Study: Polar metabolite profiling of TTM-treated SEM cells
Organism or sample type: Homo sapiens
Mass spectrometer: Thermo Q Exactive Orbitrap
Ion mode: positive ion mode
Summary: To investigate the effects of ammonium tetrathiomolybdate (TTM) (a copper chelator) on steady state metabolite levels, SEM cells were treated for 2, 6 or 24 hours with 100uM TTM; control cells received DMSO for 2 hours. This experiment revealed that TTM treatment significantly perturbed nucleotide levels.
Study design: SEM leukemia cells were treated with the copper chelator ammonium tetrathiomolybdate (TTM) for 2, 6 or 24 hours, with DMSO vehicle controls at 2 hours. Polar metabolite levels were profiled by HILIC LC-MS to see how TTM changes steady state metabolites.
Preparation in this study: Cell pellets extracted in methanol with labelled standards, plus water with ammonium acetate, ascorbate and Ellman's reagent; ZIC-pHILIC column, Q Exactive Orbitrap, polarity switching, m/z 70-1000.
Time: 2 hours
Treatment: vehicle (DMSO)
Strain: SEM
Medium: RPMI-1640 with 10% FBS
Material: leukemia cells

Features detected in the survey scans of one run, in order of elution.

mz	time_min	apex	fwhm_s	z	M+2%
256.176	7.05	1.3e5	31	-	-
198.150	7.05	1.3e5	27	-	-
75.076	7.07	8.2e5	18	-	-
332.332	7.07	6.6e5	7	-	-
721.509	7.07	6.4e5	48	1	-
304.300	7.07	4.3e5	8	-	-
116.065	7.07	3.5e5	12	-	-
788.617	7.07	2.9e5	7	-	-
184.109	7.07	2.5e5	8	-	-
760.586	7.07	2.3e5	20	-	-
237.170	7.07	2.3e5	106	-	-
117.077	7.07	2.0e5	15	-	-
226.160	7.07	1.4e5	9	-	-
155.107	7.07	1.3e5	29	-	-
452.396	7.07	1.3e5	15	-	-
468.391	7.07	1.2e5	17	-	-
274.275	7.07	1.2e5	8	-	-
329.135	7.07	1.1e5	8	-	-
327.159	7.09	4.5e5	22	-	-
121.081	7.10	6.5e5	24	-	-
157.098	7.10	2.5e5	15	-	-
194.049	7.10	2.1e5	17	-	-
147.092	7.10	1.8e5	67	-	-
140.127	7.12	6.1e5	260	-	-
289.123	7.12	3.8e5	14	-	-
121.088	7.12	1.5e5	15	-	-
286.249	7.12	1.4e5	16	-	-
172.025	7.12	1.3e5	13	-	-
158.093	7.14	4.6e5	23	-	-
98.097	7.14	2.9e5	149	-	-
445.384	7.14	1.9e5	14	-	-
199.181	7.14	1.2e5	21	-	-
260.125	7.16	1.5e5	17	-	-
116.086	7.16	1.2e5	10	-	-
294.133	7.18	3.2e5	15	-	-
116.079	7.18	1.8e5	20	-	-
146.166	7.18	1.6e5	7	-	-
154.134	7.18	1.6e5	28	-	-
137.108	7.18	1.5e5	31	-	-
526.433	7.18	1.5e5	23	-	-
